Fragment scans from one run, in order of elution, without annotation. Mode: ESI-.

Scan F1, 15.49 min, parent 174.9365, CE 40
{"msms": [[78.9589,0.41],[156.9459,1.00]]}

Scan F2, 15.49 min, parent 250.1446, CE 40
{"msms": [[78.9543,0.02],[78.9590,0.17],[170.7881,0.02],[178.0507,0.11],[179.0585,0.03],[216.8509,0.09],[218.1192,0.04],[231.8738,0.17],[234.1173,0.03],[244.8571,0.04],[250.1449,1.00]]}

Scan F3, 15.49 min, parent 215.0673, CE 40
{"msms": [[74.0244,0.09],[78.9590,0.38],[129.0669,0.04],[133.1788,0.03],[166.9162,0.04],[171.0779,0.05],[181.9027,0.04],[196.9260,1.00],[215.0682,0.28]]}

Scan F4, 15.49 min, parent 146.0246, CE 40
{"msms": [[56.9158,0.03],[102.0558,0.05],[146.0246,1.00]]}

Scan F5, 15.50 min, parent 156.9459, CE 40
{"msms": [[78.9590,1.00],[156.9461,0.85]]}

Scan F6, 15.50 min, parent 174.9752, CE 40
{"msms": [[78.9590,0.44],[156.9460,1.00]]}

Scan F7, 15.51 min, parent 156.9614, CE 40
{"msms": [[78.9590,1.00]]}

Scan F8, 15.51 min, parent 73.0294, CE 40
{"msms": [[72.9930,0.02],[73.0294,1.00]]}

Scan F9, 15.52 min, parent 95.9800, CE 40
{"msms": [[77.9695,1.00],[78.9589,0.60],[95.9802,0.45]]}

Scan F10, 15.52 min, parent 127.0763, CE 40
{"msms": [[126.9050,1.00],[127.0402,0.13],[127.0510,0.14],[127.0762,0.52]]}

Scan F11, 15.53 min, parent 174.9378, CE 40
{"msms": [[78.9590,0.41],[156.9460,1.00]]}

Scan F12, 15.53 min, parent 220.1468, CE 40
{"msms": [[148.0528,0.06],[205.1233,0.28],[220.1467,1.00]]}

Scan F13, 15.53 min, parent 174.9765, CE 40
{"msms": [[78.9590,0.42],[156.9460,1.00]]}

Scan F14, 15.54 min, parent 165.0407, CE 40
{"msms": [[74.9908,0.09],[79.9572,0.07],[91.0217,0.04],[93.0010,0.04],[93.0343,0.03],[121.0294,0.41],[149.0094,1.00],[150.0324,0.05],[165.0406,0.24]]}

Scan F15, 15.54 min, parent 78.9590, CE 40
{"msms": [[78.9189,0.01],[78.9590,1.00]]}

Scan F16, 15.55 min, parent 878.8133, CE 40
{"msms": [[78.9588,0.06],[156.9459,0.57],[174.9566,1.00],[350.8733,0.04],[350.9204,0.44],[526.8825,0.04]]}

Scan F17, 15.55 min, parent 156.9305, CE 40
{"msms": [[78.9590,1.00]]}

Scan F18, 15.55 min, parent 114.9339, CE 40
{"msms": [[71.0502,0.45],[97.0291,0.08],[97.9312,0.21],[114.9340,1.00]]}

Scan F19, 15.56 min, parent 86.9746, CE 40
{"msms": [[78.9590,1.00]]}

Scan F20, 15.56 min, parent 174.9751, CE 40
{"msms": [[78.9589,0.42],[156.9460,1.00]]}

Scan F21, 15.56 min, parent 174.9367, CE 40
{"msms": [[78.9590,0.42],[156.9460,1.00]]}

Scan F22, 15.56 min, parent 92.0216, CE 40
{"msms": [[59.9672,0.05],[60.9666,0.07],[74.9908,0.29],[75.9901,1.00],[92.0216,0.12]]}

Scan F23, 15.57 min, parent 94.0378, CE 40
{"msms": [[66.0347,0.10],[74.0111,0.02],[75.9902,0.03],[76.9699,0.27],[78.9590,0.11],[94.0379,1.00]]}

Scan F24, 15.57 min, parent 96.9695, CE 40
{"msms": [[78.9590,1.00],[96.9693,0.18]]}

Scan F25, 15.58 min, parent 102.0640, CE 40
{"msms": [[73.0292,0.38],[100.0397,0.09],[102.0639,1.00]]}

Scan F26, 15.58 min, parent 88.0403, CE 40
{"msms": [[78.9590,1.00],[80.9631,0.92],[88.0404,0.65]]}

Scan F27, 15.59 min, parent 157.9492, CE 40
{"msms": [[78.9590,1.00],[79.9633,0.08],[80.9630,0.05],[157.9495,0.83]]}

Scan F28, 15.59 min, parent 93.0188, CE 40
{"msms": [[65.0395,0.26],[73.0115,0.58],[74.9907,1.00],[76.9875,0.61]]}

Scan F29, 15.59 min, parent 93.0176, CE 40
{"msms": [[65.0395,0.30],[73.0115,0.52],[74.9907,1.00],[76.9875,0.58]]}

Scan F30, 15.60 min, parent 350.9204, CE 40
{"msms": [[78.9589,0.15],[156.9460,0.76],[174.9566,1.00]]}

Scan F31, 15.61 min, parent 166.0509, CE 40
{"msms": [[68.9957,0.19],[78.9587,0.02],[79.9572,0.48],[80.9649,0.03],[136.0528,0.04],[150.0093,0.05],[156.9457,0.02],[166.0538,1.00]]}

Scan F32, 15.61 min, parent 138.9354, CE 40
{"msms": [[62.9640,0.40],[78.9587,0.26],[109.0250,1.00],[111.0090,0.13],[138.9353,0.73]]}

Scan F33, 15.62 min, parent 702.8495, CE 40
{"msms": [[78.9589,0.08],[156.9460,0.63],[174.9566,1.00],[227.2811,0.07],[350.9208,0.40]]}

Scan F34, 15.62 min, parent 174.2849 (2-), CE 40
{"msms": [[78.9590,0.29],[156.9459,1.00]]}

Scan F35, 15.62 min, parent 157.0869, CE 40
{"msms": [[78.9590,1.00]]}

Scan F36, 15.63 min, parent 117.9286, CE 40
{"msms": [[89.0524,0.01],[100.9258,0.23],[117.9286,1.00]]}

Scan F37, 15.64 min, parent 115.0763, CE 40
{"msms": [[73.0294,0.04],[99.9257,1.00]]}

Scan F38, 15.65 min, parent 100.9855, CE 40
{"msms": [[56.9956,1.00],[57.0343,0.46],[60.9928,0.34]]}

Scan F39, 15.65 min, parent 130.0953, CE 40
{"msms": [[108.8480,0.12],[130.0957,1.00]]}

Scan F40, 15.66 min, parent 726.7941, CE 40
{"msms": [[78.9590,0.09],[156.9463,0.13],[174.9564,0.04],[276.8883,0.07],[278.8682,0.23],[304.2675,0.04],[338.8587,0.07],[356.8562,0.38],[374.8676,1.00],[550.8315,0.23]]}

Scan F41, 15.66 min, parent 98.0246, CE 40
{"msms": [[61.3250,0.02],[66.7899,0.02],[70.0299,0.03],[87.9714,0.02],[98.0247,1.00]]}

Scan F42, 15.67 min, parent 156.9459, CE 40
{"msms": [[78.9590,1.00],[156.9460,0.88]]}

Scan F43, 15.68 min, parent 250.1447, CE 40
{"msms": [[78.9590,0.16],[138.0275,0.02],[148.0286,0.02],[153.0064,0.03],[178.0511,0.16],[179.0584,0.04],[204.9879,0.02],[216.8497,0.10],[218.1175,0.03],[221.1915,0.02],[230.7766,0.05],[231.8745,0.17],[234.1144,0.03],[244.8554,0.03],[250.1449,1.00]]}

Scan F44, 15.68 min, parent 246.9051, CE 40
{"msms": [[68.9041,0.04],[78.9591,0.05],[91.0738,0.03],[157.0871,0.04],[227.1696,0.24],[228.8760,0.06],[246.9056,1.00]]}

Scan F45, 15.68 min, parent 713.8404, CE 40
{"msms": [[71.0509,0.12],[156.9464,0.67],[174.9567,1.00],[286.0762,0.14],[340.1513,0.13],[350.9211,0.14],[518.0222,0.13],[575.7125,0.16],[602.9087,0.13]]}

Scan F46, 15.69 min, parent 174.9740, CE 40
{"msms": [[78.9590,0.42],[156.9460,1.00]]}

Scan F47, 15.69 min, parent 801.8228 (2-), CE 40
{"msms": [[156.9461,0.54],[174.9566,1.00],[304.2733,0.09],[350.9205,0.23],[372.9015,0.10],[548.8665,0.23],[724.8297,0.06]]}

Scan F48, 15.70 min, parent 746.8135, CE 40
{"msms": [[78.9590,0.14],[87.9168,0.03],[98.0837,0.03],[111.0601,0.03],[156.9460,0.80],[174.9565,1.00],[182.1661,0.03],[233.0506,0.07],[257.2235,0.03],[372.9048,0.07],[394.8827,0.31],[409.0497,0.04],[419.0882,0.04],[424.4221,0.03],[570.8448,0.06]]}

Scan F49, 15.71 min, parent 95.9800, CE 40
{"msms": [[77.9695,1.00],[78.9590,0.66],[95.9800,0.47]]}

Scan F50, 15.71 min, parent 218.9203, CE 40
{"msms": [[76.9796,0.06],[78.9589,1.00],[133.0654,0.04]]}

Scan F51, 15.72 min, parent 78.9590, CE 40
{"msms": [[78.9189,0.01],[78.9590,1.00]]}

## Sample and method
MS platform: Thermo Q Exactive HF-X Orbitrap
Method: data-dependent MS/MS, negative mode
Run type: pooled QC
Sample: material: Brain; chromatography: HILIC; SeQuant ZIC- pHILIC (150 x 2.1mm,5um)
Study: Balancing brain metabolic states during sickness and recovery sleep
Repository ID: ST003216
